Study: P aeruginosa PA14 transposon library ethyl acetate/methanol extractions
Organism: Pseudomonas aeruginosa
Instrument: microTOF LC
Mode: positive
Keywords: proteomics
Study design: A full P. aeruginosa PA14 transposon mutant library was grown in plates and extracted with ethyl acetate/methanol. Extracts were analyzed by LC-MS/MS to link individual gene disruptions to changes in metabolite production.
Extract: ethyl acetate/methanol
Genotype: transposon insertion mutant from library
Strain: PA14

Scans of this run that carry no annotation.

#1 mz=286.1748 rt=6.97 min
(214.086, 9%) (202.082, 9%) (201.077, 4%) (200.073, 8%) (189.079, 8%) (188.068, 36%) (187.067, 5%) (186.055, 100%) (176.073, 4%) (175.061, 63%) (174.058, 8%) (160.061, 5%) (159.063, 11%) (147.063, 18%) (146.058, 21%)

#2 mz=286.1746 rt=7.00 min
(286.178, 100%) (202.093, 4%) (201.090, 5%) (200.067, 12%) (198.085, 4%) (189.079, 6%) (188.067, 19%) (187.054, 11%) (186.053, 76%) (176.063, 5%) (175.166, 4%) (175.063, 62%) (174.056, 6%) (162.058, 5%) (158.058, 4%) (147.067, 8%) (146.058, 14%)

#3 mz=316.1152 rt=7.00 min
(314.209, 100%) (300.221, 6%) (286.175, 8%) (262.059, 7%) (261.069, 13%) (260.058, 18%) (232.150, 7%) (232.063, 8%) (230.077, 5%) (225.086, 7%) (220.113, 7%) (217.022, 6%) (189.078, 7%) (188.070, 23%) (176.069, 7%) (175.066, 6%) (174.054, 8%) (163.111, 11%) (160.076, 7%) (154.011, 17%) (146.057, 12%) (143.085, 6%) (141.018, 6%) (132.081, 5%) (127.011, 5%) (119.086, 11%) (114.015, 5%) (91.055, 6%)

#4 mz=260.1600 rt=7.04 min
(260.160, 100%) (258.143, 8%) (237.080, 2%) (214.110, 2%) (202.075, 3%) (201.085, 2%) (200.099, 3%) (189.074, 4%) (188.068, 11%) (187.105, 1%) (186.055, 7%) (184.074, 2%) (176.063, 7%) (175.060, 17%) (174.053, 1%) (172.066, 2%) (162.045, 2%) (159.060, 2%) (158.057, 2%) (148.083, 2%) (147.066, 4%) (132.074, 2%) (130.066, 2%) (119.071, 2%) (104.047, 2%)

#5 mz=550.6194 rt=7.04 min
(550.621, 100%) (547.387, 6%) (511.446, 6%) (509.372, 5%) (445.211, 6%) (381.271, 7%) (310.219, 5%) (298.350, 20%) (296.323, 6%) (288.194, 6%) (286.163, 5%) (264.205, 8%) (260.170, 6%) (240.201, 7%)

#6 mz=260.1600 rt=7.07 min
(260.163, 100%) (258.148, 5%) (232.112, 3%) (203.092, 3%) (202.076, 2%) (189.075, 2%) (188.068, 5%) (186.058, 5%) (184.084, 2%) (176.067, 6%) (175.063, 50%) (174.056, 3%) (162.054, 4%) (159.067, 9%) (147.067, 15%) (146.061, 4%) (144.046, 2%) (130.064, 4%)

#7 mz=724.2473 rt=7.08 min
(721.353, 6%) (686.229, 16%) (685.229, 54%) (684.232, 31%) (683.231, 100%) (669.195, 5%) (668.214, 5%) (667.204, 14%) (653.155, 4%) (627.167, 10%) (433.116, 4%) (415.105, 7%) (399.084, 4%) (359.041, 4%) (333.040, 7%) (279.113, 4%)

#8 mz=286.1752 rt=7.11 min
(286.179, 67%) (200.071, 9%) (189.076, 7%) (188.071, 15%) (187.063, 8%) (186.055, 100%) (184.076, 4%) (176.069, 7%) (175.064, 37%) (174.052, 9%) (147.065, 6%) (146.063, 4%)

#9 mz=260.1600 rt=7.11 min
(258.156, 18%) (216.103, 5%) (199.098, 8%) (198.094, 6%) (188.066, 37%) (186.057, 28%) (184.067, 7%) (176.917, 6%) (176.066, 26%) (175.062, 100%) (174.055, 6%) (172.089, 7%) (162.058, 6%) (160.068, 5%) (159.059, 17%) (147.065, 27%) (146.058, 30%) (130.064, 10%) (129.059, 7%) (118.066, 8%)

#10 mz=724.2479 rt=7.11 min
(687.211, 6%) (686.245, 11%) (685.230, 49%) (684.234, 43%) (683.234, 100%) (669.204, 5%) (667.208, 16%) (418.501, 4%) (415.106, 10%) (401.074, 6%) (361.049, 6%) (359.049, 6%) (349.063, 5%) (333.028, 6%) (223.053, 5%)

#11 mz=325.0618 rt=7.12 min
(211.101, 9%) (192.030, 9%) (191.038, 10%) (190.032, 100%) (184.076, 17%) (172.046, 17%) (170.033, 13%) (146.023, 7%) (120.048, 10%) (102.016, 10%) (94.064, 5%) (85.057, 13%) (82.068, 13%)

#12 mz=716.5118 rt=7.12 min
(678.319, 7%) (640.012, 9%) (577.530, 16%) (576.503, 23%) (576.087, 6%) (575.503, 100%) (552.490, 5%) (462.309, 6%) (445.269, 7%) (406.217, 10%) (329.243, 8%) (321.322, 5%) (311.256, 7%) (286.176, 6%) (281.270, 6%) (280.254, 11%) (269.110, 5%) (266.259, 7%) (265.266, 8%) (239.226, 5%) (237.226, 6%) (235.133, 7%) (193.082, 7%) (149.131, 7%) (127.112, 6%) (123.119, 7%) (107.086, 6%) (81.072, 10%)

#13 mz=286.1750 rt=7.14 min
(217.097, 5%) (214.083, 6%) (202.087, 16%) (201.080, 12%) (200.070, 8%) (189.072, 11%) (188.068, 34%) (187.061, 19%) (186.054, 89%) (184.072, 8%) (176.067, 6%) (175.062, 100%) (174.052, 17%) (172.065, 5%) (159.059, 4%) (147.070, 6%) (146.060, 20%) (144.039, 5%) (129.059, 4%) (116.045, 4%) (106.033, 5%)

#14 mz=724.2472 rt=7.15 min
(686.233, 12%) (685.232, 34%) (684.236, 31%) (683.234, 100%) (669.196, 4%) (667.197, 10%) (627.170, 4%) (433.120, 8%) (415.109, 6%)

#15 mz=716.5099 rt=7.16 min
(578.518, 19%) (577.521, 26%) (577.379, 8%) (576.499, 45%) (575.504, 100%) (574.487, 9%) (539.678, 12%) (436.275, 8%) (339.296, 14%) (324.230, 8%) (313.271, 15%) (308.305, 7%) (295.261, 9%) (282.257, 7%) (265.255, 14%) (248.834, 7%) (247.238, 8%) (177.171, 10%) (164.004, 16%) (149.125, 9%) (137.095, 7%) (135.114, 15%) (124.118, 8%) (123.112, 7%) (120.097, 7%) (99.076, 17%) (83.085, 8%) (73.041, 9%)

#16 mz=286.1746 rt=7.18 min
(286.178, 100%) (244.130, 3%) (216.100, 3%) (202.081, 5%) (201.075, 5%) (200.075, 5%) (192.064, 3%) (189.074, 8%) (188.070, 19%) (187.055, 22%) (186.055, 64%) (184.075, 7%) (176.066, 5%) (175.060, 36%) (174.055, 10%) (172.066, 4%) (162.055, 4%) (159.069, 8%) (156.045, 3%) (147.065, 12%) (146.054, 10%)

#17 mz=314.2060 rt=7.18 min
(314.210, 100%) (312.327, 6%) (312.194, 6%) (224.107, 6%) (216.102, 8%) (213.077, 7%) (202.085, 7%) (200.070, 5%) (188.072, 39%) (187.055, 12%) (186.052, 31%) (184.075, 5%) (180.076, 5%) (175.064, 24%) (174.049, 7%) (172.066, 4%) (163.106, 5%) (162.050, 6%) (161.061, 7%) (159.037, 6%) (158.098, 6%) (156.077, 8%) (148.068, 6%) (147.066, 12%) (146.057, 6%) (105.071, 6%)

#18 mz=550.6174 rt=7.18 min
(550.624, 100%) (532.431, 3%) (519.189, 3%) (491.423, 3%) (392.282, 3%) (387.211, 3%) (381.463, 3%) (381.276, 4%) (364.135, 4%) (340.274, 5%) (313.169, 3%) (311.300, 3%) (299.349, 10%) (298.347, 6%) (297.323, 3%) (296.324, 4%) (288.184, 5%) (260.161, 3%) (244.140, 3%) (211.137, 7%) (163.155, 4%) (161.134, 5%) (117.962, 3%)

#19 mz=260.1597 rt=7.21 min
(189.073, 8%) (188.069, 21%) (186.055, 17%) (177.070, 6%) (176.066, 16%) (175.062, 100%) (174.065, 5%) (172.074, 6%) (160.068, 4%) (159.064, 6%) (147.064, 11%) (146.058, 14%) (119.068, 4%) (118.067, 4%)

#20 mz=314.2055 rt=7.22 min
(314.210, 100%) (312.319, 7%) (312.196, 6%) (280.170, 4%) (242.104, 5%) (215.092, 6%) (212.149, 6%) (200.061, 5%) (189.079, 15%) (188.072, 18%) (187.063, 5%) (186.051, 10%) (183.074, 4%) (175.063, 39%) (174.052, 10%) (171.107, 5%) (159.062, 4%) (128.055, 4%)

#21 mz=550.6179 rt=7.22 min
(548.596, 17%) (547.437, 17%) (511.294, 27%) (509.420, 27%) (508.413, 19%) (507.364, 21%) (363.298, 27%) (334.119, 31%) (313.182, 42%) (298.349, 100%) (296.325, 23%) (288.197, 49%) (273.098, 17%) (260.166, 20%) (243.107, 27%) (229.150, 32%) (211.128, 25%) (184.890, 27%) (170.100, 17%)

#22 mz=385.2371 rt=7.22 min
(275.114, 7%) (274.124, 13%) (273.121, 100%) (231.109, 4%) (162.992, 11%) (160.994, 41%) (120.972, 5%) (102.011, 19%)

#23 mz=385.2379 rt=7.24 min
(275.118, 14%) (274.125, 7%) (273.122, 100%) (160.995, 67%) (118.974, 10%) (102.012, 27%)

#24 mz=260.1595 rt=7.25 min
(258.155, 7%) (214.131, 4%) (202.087, 6%) (201.073, 6%) (190.092, 6%) (189.068, 10%) (188.072, 26%) (186.060, 10%) (176.065, 17%) (175.063, 100%) (159.064, 7%) (158.080, 7%) (147.067, 16%) (146.062, 17%)

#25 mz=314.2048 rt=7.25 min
(312.333, 33%) (312.207, 42%) (261.965, 59%) (258.137, 27%) (224.113, 34%) (213.125, 26%) (211.120, 26%) (206.093, 47%) (200.080, 29%) (199.058, 42%) (196.070, 27%) (189.079, 63%) (188.067, 93%) (186.057, 100%) (176.065, 68%) (175.058, 63%) (174.055, 41%) (162.059, 40%) (158.051, 36%) (147.062, 40%) (146.059, 97%)

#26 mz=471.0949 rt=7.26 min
(469.382, 89%) (454.441, 8%) (447.277, 9%) (428.299, 9%) (427.292, 5%) (354.424, 10%) (284.025, 13%) (181.096, 11%) (174.105, 9%) (173.118, 10%) (172.116, 100%) (116.055, 22%)

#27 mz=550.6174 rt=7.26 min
(547.841, 50%) (547.558, 26%) (511.298, 47%) (510.308, 20%) (509.300, 100%) (492.261, 29%) (431.266, 28%) (373.330, 33%) (313.194, 30%) (298.355, 89%) (296.326, 38%) (273.194, 26%) (260.176, 41%) (258.151, 29%) (250.124, 29%) (212.103, 45%) (188.085, 36%) (183.152, 34%)

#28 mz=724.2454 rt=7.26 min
(716.307, 8%) (686.244, 8%) (685.427, 10%) (685.237, 51%) (684.233, 59%) (683.246, 100%) (670.219, 12%) (669.205, 11%) (667.204, 13%) (627.161, 8%) (551.308, 8%) (549.225, 8%) (482.327, 7%) (433.115, 8%) (405.191, 8%) (401.083, 8%) (399.077, 12%) (387.237, 8%) (385.245, 25%) (378.236, 8%) (377.059, 7%) (361.055, 12%) (343.234, 9%) (286.182, 12%) (273.120, 20%) (260.158, 10%) (258.141, 8%) (241.194, 7%)

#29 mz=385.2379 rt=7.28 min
(385.243, 38%) (275.115, 9%) (274.120, 14%) (273.119, 100%) (162.987, 9%) (160.993, 54%) (118.972, 8%) (102.011, 23%)

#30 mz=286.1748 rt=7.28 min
(202.084, 10%) (201.082, 7%) (200.067, 7%) (198.089, 4%) (189.078, 6%) (188.068, 24%) (187.058, 5%) (186.054, 100%) (184.076, 7%) (176.066, 9%) (175.062, 55%) (174.059, 4%) (159.068, 8%) (147.067, 9%) (146.059, 9%)

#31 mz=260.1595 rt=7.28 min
(258.149, 19%) (202.089, 8%) (188.075, 17%) (186.060, 12%) (176.065, 16%) (175.062, 100%) (172.074, 6%) (162.058, 6%) (159.069, 8%) (148.068, 5%) (147.068, 18%) (146.052, 5%) (119.072, 5%)

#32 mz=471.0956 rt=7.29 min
(469.386, 100%) (432.424, 5%) (310.312, 4%) (298.987, 5%) (288.207, 6%) (287.018, 5%) (284.013, 5%) (281.901, 4%) (280.106, 8%) (278.136, 4%) (226.035, 6%) (218.188, 5%) (202.068, 5%) (193.987, 5%) (179.179, 5%) (172.114, 39%) (150.991, 6%) (116.052, 20%)

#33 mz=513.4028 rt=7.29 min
(513.410, 100%) (511.392, 11%) (510.304, 11%) (496.488, 7%) (473.089, 6%) (388.255, 6%) (368.125, 7%) (357.225, 5%) (316.292, 7%) (286.165, 5%) (284.249, 6%) (260.162, 7%) (258.151, 7%) (231.210, 9%) (172.112, 19%) (97.094, 7%) (95.089, 6%)

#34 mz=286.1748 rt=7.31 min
(202.084, 11%) (200.069, 8%) (188.069, 37%) (187.057, 11%) (186.053, 100%) (184.071, 7%) (175.063, 71%) (174.053, 12%) (159.070, 6%) (146.060, 18%)

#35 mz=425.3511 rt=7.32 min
(423.325, 100%) (358.189, 54%) (340.181, 56%) (322.156, 54%) (307.310, 54%) (89.053, 64%)

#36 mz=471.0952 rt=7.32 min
(469.382, 61%) (446.318, 6%) (330.331, 4%) (291.168, 7%) (287.050, 4%) (286.068, 6%) (268.024, 9%) (228.071, 7%) (199.008, 7%) (175.107, 7%) (172.116, 100%) (117.057, 5%) (116.055, 12%) (113.071, 6%) (95.082, 6%)

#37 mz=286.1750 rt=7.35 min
(214.083, 6%) (202.085, 7%) (201.073, 7%) (200.072, 13%) (189.074, 10%) (188.071, 24%) (187.056, 8%) (186.055, 100%) (184.071, 5%) (175.063, 74%) (174.055, 10%) (173.087, 4%) (147.070, 17%) (146.060, 11%)

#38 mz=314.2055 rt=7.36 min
(314.208, 100%) (312.210, 3%) (273.078, 6%) (202.095, 5%) (201.073, 6%) (188.071, 12%) (186.051, 12%) (183.074, 5%) (175.062, 15%) (172.076, 6%) (162.050, 5%) (159.068, 11%)

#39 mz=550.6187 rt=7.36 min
(507.385, 48%) (505.285, 34%) (388.444, 27%) (298.348, 100%) (260.152, 37%) (205.197, 24%) (137.125, 29%) (130.154, 59%)

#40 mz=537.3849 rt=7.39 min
(460.420, 65%) (369.203, 54%) (309.034, 73%) (288.197, 59%) (263.235, 84%) (260.172, 54%) (220.133, 65%) (213.032, 51%) (197.071, 65%) (170.000, 68%) (95.083, 100%)

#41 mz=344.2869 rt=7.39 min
(342.246, 26%) (329.270, 41%) (328.258, 100%) (325.230, 16%) (314.266, 14%) (299.185, 17%) (245.178, 18%) (244.165, 19%) (232.171, 22%) (186.053, 15%) (175.065, 19%)

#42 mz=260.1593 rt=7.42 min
(260.162, 100%) (258.147, 4%) (242.163, 2%) (230.126, 2%) (201.063, 2%) (197.079, 2%) (189.069, 2%) (188.069, 14%) (187.062, 3%) (186.073, 3%) (177.070, 2%) (176.081, 2%) (175.061, 38%) (174.054, 3%) (172.075, 2%) (163.155, 3%) (162.057, 6%) (159.064, 5%) (158.058, 3%) (147.064, 7%) (146.062, 3%) (133.043, 2%) (130.063, 3%)

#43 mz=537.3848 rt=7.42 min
(537.391, 100%) (535.321, 5%) (534.532, 3%) (523.265, 3%) (498.286, 12%) (497.272, 21%) (457.333, 4%) (441.215, 7%) (388.995, 3%) (363.159, 6%) (307.104, 5%) (286.186, 9%) (268.149, 3%) (252.062, 3%) (205.187, 3%) (95.070, 3%) (94.066, 6%)

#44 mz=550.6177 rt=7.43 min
(547.547, 12%) (419.230, 24%) (415.389, 14%) (363.176, 31%) (343.268, 18%) (335.249, 14%) (312.189, 22%) (307.104, 10%) (300.360, 18%) (299.350, 19%) (298.344, 100%) (285.249, 19%) (168.962, 25%) (162.050, 14%) (130.162, 21%) (122.096, 18%)

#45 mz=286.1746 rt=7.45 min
(201.076, 7%) (200.070, 11%) (198.092, 8%) (189.078, 5%) (188.065, 16%) (187.051, 5%) (186.054, 100%) (175.061, 49%) (174.053, 7%) (147.064, 7%) (146.062, 10%)

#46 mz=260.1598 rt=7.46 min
(260.161, 100%) (258.147, 5%) (257.321, 2%) (202.086, 2%) (189.068, 2%) (188.070, 9%) (187.053, 2%) (186.059, 3%) (176.064, 5%) (175.061, 36%) (174.062, 2%) (172.879, 2%) (172.075, 7%) (163.057, 2%) (160.074, 3%) (159.061, 2%) (158.058, 2%) (148.076, 2%) (147.065, 8%) (146.056, 12%) (144.047, 2%) (133.050, 2%) (104.051, 4%)

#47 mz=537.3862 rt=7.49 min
(537.392, 100%) (510.279, 1%) (498.293, 1%) (497.270, 2%) (475.333, 1%) (448.283, 1%) (441.199, 1%) (417.220, 1%) (370.199, 1%) (369.202, 2%) (345.892, 1%) (307.117, 1%) (286.185, 1%) (276.181, 1%) (147.092, 1%) (134.022, 1%)

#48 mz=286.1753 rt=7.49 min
(284.182, 5%) (269.181, 4%) (268.162, 4%) (231.170, 5%) (226.081, 4%) (216.105, 5%) (202.082, 12%) (201.080, 6%) (198.091, 10%) (189.077, 12%) (188.067, 16%) (187.055, 14%) (186.054, 100%) (184.078, 4%) (183.072, 9%) (176.077, 9%) (175.060, 66%) (174.053, 5%) (162.054, 10%) (159.069, 5%) (147.069, 15%) (146.058, 20%) (105.037, 6%) (92.061, 4%)

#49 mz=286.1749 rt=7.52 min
(286.177, 100%) (284.332, 5%) (284.192, 4%) (258.137, 5%) (202.083, 9%) (200.097, 5%) (199.104, 4%) (191.083, 6%) (189.078, 5%) (188.065, 9%) (187.058, 27%) (186.050, 91%) (185.078, 10%) (176.065, 12%) (175.062, 70%) (174.040, 15%) (161.044, 4%) (160.074, 6%) (159.060, 4%) (147.063, 13%) (146.056, 13%) (131.071, 5%)

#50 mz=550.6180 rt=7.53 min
(550.620, 100%) (548.609, 3%) (548.300, 3%) (547.445, 7%) (547.341, 4%) (497.300, 6%) (363.180, 2%) (299.340, 4%) (298.346, 8%) (296.311, 3%) (251.028, 5%) (179.049, 5%)

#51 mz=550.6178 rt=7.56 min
(550.621, 100%) (548.898, 6%) (548.596, 4%) (535.964, 4%) (503.548, 5%) (497.274, 8%) (379.223, 4%) (368.000, 4%) (314.195, 7%) (307.106, 5%) (299.340, 4%) (298.345, 14%) (286.174, 6%) (244.164, 5%) (108.077, 6%)
